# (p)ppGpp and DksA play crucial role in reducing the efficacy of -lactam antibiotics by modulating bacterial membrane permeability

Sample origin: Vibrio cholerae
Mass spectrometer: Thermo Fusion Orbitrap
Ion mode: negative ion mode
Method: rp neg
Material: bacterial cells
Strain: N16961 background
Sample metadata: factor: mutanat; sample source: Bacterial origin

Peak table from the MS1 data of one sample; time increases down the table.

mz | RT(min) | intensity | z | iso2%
198.9364 | 5.60 | 5.9e3 | - | -
456.8788 | 5.60 | 5.1e3 | - | -
302.9911 | 5.60 | 4.4e3 | - | -
111.0086 | 5.60 | 3.6e3 | - | -
359.0781 | 5.63 | 2.7e4 | - | -
196.0050 | 5.63 | 1.3e4 | - | -
172.8301 | 5.63 | 1.3e4 | - | -
172.0073 | 5.63 | 1.1e4 | - | -
772.1792 | 5.63 | 9.7e3 | - | -
114.9896 | 5.63 | 8.4e3 | - | -
136.8629 | 5.63 | 7.3e3 | - | -
139.0399 | 5.63 | 5.4e3 | - | -
212.9953 | 5.63 | 5.0e3 | - | -
150.9468 | 5.63 | 2.7e3 | - | -
134.0471 | 5.66 | 3.5e4 | - | -
297.0164 | 5.66 | 8.1e3 | - | -
195.0411 | 5.66 | 7.8e3 | - | -
94.9948 | 5.66 | 5.3e3 | - | -
149.0030 | 5.66 | 4.8e3 | - | -
360.1779 | 5.69 | 1.3e4 | - | -
334.9974 | 5.69 | 3.3e3 | - | -
240.9028 | 5.69 | 3.1e3 | - | -
91.0114 | 5.72 | 1.3e4 | - | -
136.8630 | 5.72 | 8.4e3 | - | -
114.0195 | 5.72 | 5.0e3 | - | -
91.2345 | 5.72 | 4.8e3 | - | -
307.8959 | 5.72 | 4.6e3 | - | -
292.9090 | 5.75 | 3.4e3 | - | -
196.9439 | 5.75 | 3.3e3 | - | -
272.9122 | 5.75 | 3.1e3 | - | -
172.9413 | 5.75 | 2.9e3 | - | -
275.9187 | 5.78 | 3.4e3 | - | -
375.8440 | 5.78 | 3.0e3 | - | -
447.9187 | 5.78 | 2.8e3 | - | -
242.8875 | 5.78 | 2.7e3 | - | -
394.5296 | 5.81 | 3.2e4 | - | -
808.0771 | 5.81 | 2.7e4 | - | -
91.0140 | 5.81 | 1.8e4 | - | -
113.0606 | 5.81 | 6.9e3 | - | -
145.9416 | 5.81 | 4.3e3 | - | -
200.9981 | 5.81 | 3.9e3 | - | -
367.9183 | 5.81 | 3.1e3 | - | -
235.8582 | 5.81 | 2.9e3 | - | -
502.2523 | 5.84 | 1.3e4 | - | -
472.2416 | 5.84 | 1.3e4 | - | -
312.1931 | 5.84 | 7.9e3 | - | -
586.2851 | 5.84 | 5.3e3 | - | -
372.9018 | 5.84 | 4.2e3 | - | -
330.8994 | 5.84 | 4.1e3 | - | -
442.0528 | 5.84 | 3.8e3 | - | -
185.8656 | 5.84 | 3.4e3 | - | -
365.8838 | 5.84 | 2.9e3 | - | -
232.9350 | 5.87 | 6.3e3 | - | -
115.0147 | 5.87 | 4.8e3 | - | -
191.0136 | 5.87 | 4.0e3 | - | -
193.9519 | 5.87 | 3.1e3 | - | -
159.8785 | 5.87 | 3.1e3 | - | -
739.4115 | 5.90 | 9.8e3 | - | -
222.9499 | 5.90 | 4.1e3 | - | -
158.0458 | 5.90 | 3.9e3 | - | -
456.8791 | 5.90 | 3.7e3 | - | -
271.8350 | 5.90 | 3.6e3 | - | -
159.9818 | 5.90 | 3.3e3 | - | -
273.0342 | 5.93 | 8.4e3 | - | -
123.9463 | 5.93 | 4.3e3 | - | -
498.9162 | 5.93 | 3.4e3 | - | -
232.9446 | 5.93 | 2.9e3 | - | -
137.0243 | 5.95 | 3.9e4 | - | -
90.9955 | 5.95 | 1.2e4 | - | -
264.9346 | 5.95 | 8.2e3 | - | -
357.2509 | 5.95 | 4.6e3 | - | -
179.0349 | 5.95 | 4.1e3 | - | -
403.8787 | 5.95 | 3.3e3 | - | -
138.0559 | 5.98 | 2.3e4 | - | -
90.9933 | 5.98 | 1.6e4 | - | -
112.9991 | 5.98 | 1.6e4 | - | -
136.9096 | 5.98 | 6.5e3 | - | -
524.8494 | 5.98 | 4.6e3 | - | -
387.8763 | 5.98 | 3.5e3 | - | -
182.9000 | 5.98 | 3.2e3 | - | -
420.8416 | 6.01 | 4.0e3 | - | -
588.6559 | 6.01 | 3.9e3 | - | -
169.0870 | 6.01 | 3.4e3 | - | -
199.8869 | 6.01 | 3.3e3 | - | -
146.9437 | 6.01 | 3.3e3 | - | -
88.9879 | 6.01 | 2.6e3 | - | -
139.0763 | 6.04 | 2.7e4 | - | -
259.1301 | 6.04 | 1.2e4 | - | -
90.7732 | 6.04 | 7.1e3 | - | -
91.2350 | 6.04 | 6.9e3 | - | -
511.8530 | 6.04 | 5.4e3 | - | -
171.1026 | 6.04 | 5.2e3 | - | -
393.8500 | 6.04 | 3.2e3 | - | -
185.1183 | 6.04 | 3.1e3 | - | -
249.9050 | 6.04 | 3.0e3 | - | -
158.8466 | 6.04 | 2.9e3 | - | -
314.2087 | 6.07 | 2.6e4 | - | -
806.1327 | 6.07 | 2.0e4 | - | -
100.0038 | 6.07 | 6.5e3 | - | -
525.1284 | 6.07 | 5.1e3 | - | -
73.0293 | 6.07 | 4.7e3 | - | -
222.9497 | 6.07 | 4.2e3 | - | -
124.0402 | 6.07 | 4.1e3 | - | -
245.0603 | 6.10 | 7.7e3 | - | -
392.8684 | 6.10 | 5.6e3 | - | -
317.0068 | 6.10 | 4.6e3 | - | -
507.8759 | 6.10 | 4.4e3 | - | -
191.9316 | 6.10 | 4.0e3 | - | -
289.9343 | 6.10 | 3.6e3 | - | -
234.9119 | 6.10 | 3.4e3 | - | -
435.9062 | 6.10 | 2.7e3 | - | -
90.9935 | 6.13 | 9.1e3 | - | -
433.8369 | 6.13 | 3.8e3 | - | -
213.9151 | 6.13 | 3.3e3 | - | -
129.0556 | 6.16 | 3.7e4 | - | -
130.9440 | 6.16 | 3.3e4 | - | -
421.8838 | 6.16 | 6.2e3 | - | -
127.0763 | 6.16 | 4.4e3 | - | -
485.8871 | 6.16 | 4.3e3 | - | -
324.8809 | 6.16 | 4.1e3 | - | -
187.9344 | 6.16 | 4.0e3 | - | -
298.8876 | 6.16 | 4.0e3 | - | -
262.9120 | 6.16 | 3.9e3 | - | -
223.9629 | 6.16 | 3.5e3 | - | -
198.9227 | 6.16 | 3.4e3 | - | -
254.9898 | 6.16 | 3.3e3 | - | -
535.5864 | 6.16 | 2.6e3 | - | -
82.9717 | 6.19 | 3.2e4 | - | -
225.9267 | 6.19 | 7.9e3 | - | -
192.9934 | 6.19 | 6.5e3 | - | -
475.8375 | 6.19 | 4.5e3 | - | -
144.9432 | 6.19 | 4.3e3 | - | -
174.8283 | 6.19 | 4.0e3 | - | -
228.9029 | 6.19 | 3.9e3 | - | -
131.9799 | 6.19 | 3.5e3 | - | -
148.9389 | 6.19 | 3.3e3 | - | -
91.0142 | 6.22 | 1.8e4 | - | -
169.9917 | 6.22 | 1.3e4 | - | -
227.9668 | 6.22 | 4.7e3 | - | -
403.8787 | 6.22 | 4.6e3 | - | -
118.9924 | 6.22 | 4.2e3 | - | -
458.8686 | 6.22 | 2.3e3 | - | -
165.0192 | 6.25 | 3.4e4 | - | -
201.0769 | 6.25 | 5.1e3 | - | -
416.8470 | 6.25 | 4.8e3 | - | -
528.8433 | 6.25 | 4.3e3 | - | -
452.8501 | 6.25 | 3.7e3 | - | -
589.8423 | 6.25 | 3.5e3 | - | -
222.9500 | 6.25 | 3.5e3 | - | -
145.9416 | 6.25 | 2.9e3 | - | -
140.9860 | 6.28 | 1.8e4 | - | -
114.9896 | 6.28 | 7.4e3 | - | -
332.9221 | 6.28 | 7.0e3 | - | -
386.0319 | 6.28 | 5.9e3 | - | -
159.9862 | 6.28 | 4.0e3 | - | -
361.8723 | 6.28 | 4.0e3 | - | -
277.0118 | 6.28 | 2.5e3 | - | -
271.9295 | 6.28 | 2.5e3 | - | -
100.9334 | 6.31 | 3.0e4 | - | -
175.0611 | 6.31 | 2.7e4 | - | -
91.0143 | 6.31 | 1.2e4 | - | -
327.8594 | 6.31 | 6.7e3 | - | -
177.0404 | 6.31 | 4.0e3 | - | -
237.9304 | 6.31 | 3.8e3 | - | -
193.9520 | 6.31 | 3.0e3 | - | -
112.0232 | 6.34 | 5.1e3 | - | -
270.9710 | 6.34 | 3.9e3 | - | -
297.9008 | 6.34 | 3.7e3 | - | -
616.6875 | 6.37 | 1.8e4 | 2 | -
88.0038 | 6.37 | 1.1e4 | - | -
427.2201 | 6.37 | 9.2e3 | - | -
453.0821 | 6.37 | 8.9e3 | - | -
229.9373 | 6.37 | 4.8e3 | - | -
146.0457 | 6.37 | 4.0e3 | - | -
365.8837 | 6.37 | 3.3e3 | - | -
381.8683 | 6.40 | 4.8e3 | - | -
150.9986 | 6.40 | 3.4e3 | - | -
141.0184 | 6.40 | 2.7e3 | - | -
258.9160 | 6.43 | 2.0e4 | - | -
275.9062 | 6.43 | 8.8e3 | - | -
184.9504 | 6.43 | 5.5e3 | - | -
576.8639 | 6.43 | 4.6e3 | - | -
139.0399 | 6.43 | 3.4e3 | - | -
520.8381 | 6.43 | 3.2e3 | - | -
160.8437 | 6.43 | 3.2e3 | - | -
235.9087 | 6.46 | 4.2e3 | - | -
299.0162 | 6.46 | 3.1e3 | - | -
91.0143 | 6.49 | 1.6e4 | - | -
92.0076 | 6.49 | 1.1e4 | - | -
263.1403 | 6.49 | 9.3e3 | - | -
162.9398 | 6.49 | 5.1e3 | - | -
146.9828 | 6.49 | 4.8e3 | - | -
144.9432 | 6.49 | 4.6e3 | - | -
667.8585 | 6.49 | 4.5e3 | - | -
521.8548 | 6.49 | 4.2e3 | - | -
213.0769 | 6.49 | 3.1e3 | - | -
121.0293 | 6.52 | 3.8e4 | - | -
164.0352 | 6.52 | 3.7e3 | - | -
592.8370 | 6.52 | 3.0e3 | - | -
230.9559 | 6.55 | 2.1e4 | - | -
411.8813 | 6.55 | 1.2e4 | - | -
136.8629 | 6.55 | 6.3e3 | - | -
100.0038 | 6.55 | 4.4e3 | - | -
267.0100 | 6.55 | 4.1e3 | - | -
142.9924 | 6.55 | 3.9e3 | - | -
269.2124 | 6.55 | 3.8e3 | - | -
191.8551 | 6.55 | 3.7e3 | - | -
315.8777 | 6.55 | 3.6e3 | - | -
216.8771 | 6.55 | 3.2e3 | - | -
151.0399 | 6.55 | 3.0e3 | - | -
358.1985 | 6.57 | 1.2e4 | - | -
163.0400 | 6.57 | 9.4e3 | - | -
320.8865 | 6.57 | 6.6e3 | - | -
167.8365 | 6.57 | 3.2e3 | - | -
115.0147 | 6.57 | 2.9e3 | - | -
159.9818 | 6.57 | 2.7e3 | - | -
687.7245 | 6.60 | 2.1e4 | - | -
174.8287 | 6.60 | 4.8e3 | - | -
566.9032 | 6.60 | 3.0e3 | - | -
332.1617 | 6.63 | 7.4e3 | - | -
688.2254 | 6.63 | 7.4e3 | - | -
528.8432 | 6.63 | 4.8e3 | - | -
224.9089 | 6.63 | 3.9e3 | - | -
525.1285 | 6.63 | 3.0e3 | - | -
130.9440 | 6.66 | 3.6e4 | - | -
453.0820 | 6.66 | 1.1e4 | - | -
416.8469 | 6.66 | 5.1e3 | - | -
146.9874 | 6.66 | 5.0e3 | - | -
453.8677 | 6.66 | 4.6e3 | - | -
302.9911 | 6.66 | 4.6e3 | - | -
249.9051 | 6.66 | 4.0e3 | - | -
152.9784 | 6.69 | 2.0e4 | - | -
330.2036 | 6.69 | 9.4e3 | - | -
114.9897 | 6.69 | 8.9e3 | - | -
280.9385 | 6.69 | 7.4e3 | - | -
133.0141 | 6.69 | 5.4e3 | - | -
91.2348 | 6.69 | 4.6e3 | - | -
150.9467 | 6.69 | 4.2e3 | - | -
107.9936 | 6.69 | 3.3e3 | - | -
130.9789 | 6.69 | 2.6e3 | - | -
311.1591 | 6.72 | 1.9e4 | - | -
219.9516 | 6.72 | 5.9e3 | - | -
163.9287 | 6.72 | 5.3e3 | - | -
385.8737 | 6.72 | 3.4e3 | - | -
254.9393 | 6.72 | 3.3e3 | - | -
159.0662 | 6.75 | 2.9e4 | - | -
141.0556 | 6.75 | 2.3e4 | - | -
146.9829 | 6.75 | 6.1e3 | - | -
472.2417 | 6.75 | 4.7e3 | - | -
306.9244 | 6.75 | 4.4e3 | - | -
198.9364 | 6.75 | 4.4e3 | - | -
201.8893 | 6.75 | 4.1e3 | - | -
272.9123 | 6.75 | 3.7e3 | - | -
233.1548 | 6.78 | 1.0e4 | - | -
439.8885 | 6.78 | 7.8e3 | - | -
199.0976 | 6.78 | 5.2e3 | - | -
728.2286 | 6.78 | 3.5e3 | - | -
193.9520 | 6.78 | 3.3e3 | - | -
200.9195 | 6.78 | 3.1e3 | - | -
90.9926 | 6.81 | 1.8e4 | - | -
91.0136 | 6.81 | 1.6e4 | - | -
136.8629 | 6.81 | 7.2e3 | - | -
146.9437 | 6.81 | 4.5e3 | - | -
174.8281 | 6.81 | 4.2e3 | - | -
307.8562 | 6.81 | 4.1e3 | - | -
622.8784 | 6.81 | 3.6e3 | - | -
134.0471 | 6.84 | 2.8e4 | - | -
656.8852 | 6.84 | 3.7e3 | - | -
536.8844 | 6.87 | 4.3e3 | - | -
352.9123 | 6.87 | 4.2e3 | - | -
277.0117 | 6.87 | 3.1e3 | - | -
705.8482 | 6.90 | 7.7e3 | - | -
270.9710 | 6.90 | 5.6e3 | - | -
127.0011 | 6.90 | 3.7e3 | - | -
213.0769 | 6.90 | 3.2e3 | - | -
464.8787 | 6.90 | 3.1e3 | - | -
381.8681 | 6.90 | 2.9e3 | - | -
407.8711 | 6.90 | 2.8e3 | - | -
90.9932 | 6.93 | 2.2e4 | - | -
344.1829 | 6.93 | 2.1e4 | - | -
91.0144 | 6.93 | 1.7e4 | - | -
231.9436 | 6.93 | 1.2e4 | - | -
222.9499 | 6.93 | 4.2e3 | - | -
553.8746 | 6.93 | 4.1e3 | - | -
233.8612 | 6.93 | 4.1e3 | - | -
438.8740 | 6.93 | 3.7e3 | - | -
154.0144 | 6.96 | 1.4e4 | - | -
547.8567 | 6.96 | 4.9e3 | - | -
299.9311 | 6.96 | 3.2e3 | - | -
673.8759 | 6.96 | 3.1e3 | - | -
271.9295 | 6.96 | 2.8e3 | - | -
516.2677 | 6.99 | 2.5e4 | - | -
149.0243 | 6.99 | 5.0e3 | - | -
85.0293 | 6.99 | 4.2e3 | - | -
428.8717 | 6.99 | 4.0e3 | - | -
379.9221 | 6.99 | 3.0e3 | - | -
90.9954 | 7.02 | 1.2e4 | - | -
114.9896 | 7.02 | 7.8e3 | - | -
91.2348 | 7.02 | 5.7e3 | - | -
147.9700 | 7.02 | 5.5e3 | - | -
90.7734 | 7.02 | 5.2e3 | - | -
511.8530 | 7.02 | 4.2e3 | - | -
181.9765 | 7.02 | 4.1e3 | - | -
134.0471 | 7.05 | 2.9e4 | - | -
222.9500 | 7.05 | 5.4e3 | - | -
598.1610 | 7.05 | 4.5e3 | - | -
548.8739 | 7.05 | 4.5e3 | - | -
165.0193 | 7.08 | 2.4e4 | - | -
182.8966 | 7.08 | 5.8e3 | - | -
193.0354 | 7.08 | 5.5e3 | - | -
201.8893 | 7.08 | 5.4e3 | - | -
229.9373 | 7.08 | 3.9e3 | - | -
151.0399 | 7.08 | 3.7e3 | - | -
191.8551 | 7.08 | 3.7e3 | - | -
444.8912 | 7.08 | 3.4e3 | - | -
115.0147 | 7.08 | 3.3e3 | - | -
113.0003 | 7.08 | 3.0e3 | - | -
130.9440 | 7.11 | 3.7e4 | - | -
158.0822 | 7.11 | 1.4e4 | - | -
173.5502 | 7.11 | 6.4e3 | - | -
146.9829 | 7.11 | 5.0e3 | - | -
174.8288 | 7.11 | 4.8e3 | - | -
150.9986 | 7.11 | 4.2e3 | - | -
315.8777 | 7.11 | 4.1e3 | - | -
163.9286 | 7.11 | 4.0e3 | - | -
224.9089 | 7.11 | 3.2e3 | - | -
191.9317 | 7.11 | 3.2e3 | - | -
168.9893 | 7.14 | 2.7e4 | - | -
307.8960 | 7.14 | 5.7e3 | - | -
524.8490 | 7.14 | 5.1e3 | - | -
367.9185 | 7.14 | 4.9e3 | - | -
185.9111 | 7.14 | 3.8e3 | - | -
124.0402 | 7.14 | 3.3e3 | - | -
589.8425 | 7.14 | 3.3e3 | - | -
528.8434 | 7.14 | 2.4e3 | - | -
401.2408 | 7.17 | 3.3e4 | - | -
207.0121 | 7.17 | 2.8e4 | - | -
128.9594 | 7.17 | 2.7e4 | - | -
163.8973 | 7.17 | 5.9e3 | - | -
176.9603 | 7.17 | 5.8e3 | - | -
364.8779 | 7.17 | 5.5e3 | - | -
100.9334 | 7.19 | 3.7e4 | - | -
91.0139 | 7.19 | 2.0e4 | - | -
212.9792 | 7.19 | 1.4e4 | - | -
90.9934 | 7.19 | 1.4e4 | - | -
709.3585 | 7.19 | 6.7e3 | 2 | -
155.0712 | 7.19 | 4.5e3 | - | -
416.8469 | 7.19 | 3.3e3 | - | -
146.0457 | 7.22 | 5.7e3 | - | -
330.9210 | 7.22 | 3.5e3 | - | -
413.8815 | 7.22 | 3.5e3 | - | -
131.0712 | 7.25 | 2.3e4 | - | -
172.0979 | 7.25 | 1.6e4 | - | -
842.3914 | 7.25 | 1.1e4 | 2 | -
343.8938 | 7.25 | 7.9e3 | - | -
144.9432 | 7.25 | 4.8e3 | - | -
365.8888 | 7.25 | 3.0e3 | - | -
277.1560 | 7.28 | 1.6e4 | - | -
666.8424 | 7.28 | 5.0e3 | - | -
159.9863 | 7.28 | 4.1e3 | - | -
656.8854 | 7.28 | 4.0e3 | - | -
76.9878 | 7.28 | 3.6e3 | - | -
372.2142 | 7.31 | 1.9e4 | - | -
167.0349 | 7.31 | 7.8e3 | - | -
173.0031 | 7.31 | 6.3e3 | - | -
429.2357 | 7.31 | 4.6e3 | - | -
143.1076 | 7.31 | 4.3e3 | - | -
289.9344 | 7.31 | 4.3e3 | - | -
73.0293 | 7.31 | 3.1e3 | - | -
389.8923 | 7.31 | 3.0e3 | - | -
378.1674 | 7.34 | 1.4e4 | - | -
187.0612 | 7.34 | 6.9e3 | - | -
479.8691 | 7.34 | 6.6e3 | - | -
254.9393 | 7.34 | 4.9e3 | - | -
289.8857 | 7.34 | 4.8e3 | - | -
492.8991 | 7.34 | 4.6e3 | - | -
112.9990 | 7.37 | 1.6e4 | - | -
758.8934 | 7.37 | 1.2e4 | - | -
248.8872 | 7.37 | 5.1e3 | - | -
201.1133 | 7.37 | 3.9e3 | - | -
452.8499 | 7.37 | 3.5e3 | - | -
328.2243 | 7.40 | 1.6e4 | - | -
147.9628 | 7.40 | 1.2e4 | - | -
234.9837 | 7.40 | 6.0e3 | - | -
364.9385 | 7.40 | 3.5e3 | - | -
480.8864 | 7.43 | 6.8e3 | - | -
156.9296 | 7.43 | 5.5e3 | - | -
147.9701 | 7.43 | 5.2e3 | - | -
339.8778 | 7.43 | 4.7e3 | - | -
712.8433 | 7.46 | 2.9e4 | 2 | -
629.3156 | 7.46 | 2.2e4 | - | -
91.0140 | 7.46 | 2.0e4 | - | -
90.9937 | 7.46 | 1.3e4 | - | -
186.1135 | 7.46 | 1.3e4 | - | -
146.9874 | 7.46 | 7.7e3 | - | -
530.8665 | 7.46 | 7.3e3 | - | -
600.3258 | 7.46 | 5.8e3 | - | -
521.8549 | 7.46 | 5.0e3 | - | -
222.9503 | 7.46 | 3.9e3 | - | -
363.0288 | 7.46 | 3.7e3 | - | -
